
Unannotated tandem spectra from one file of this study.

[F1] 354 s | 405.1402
strong (>30%): 179.056 345.117 405.141
medium (5-30%): 59.008 71.020 89.020 119.023 161.027 161.044 165.059 180.057 183.069 346.125
weak (<5%): 347.124
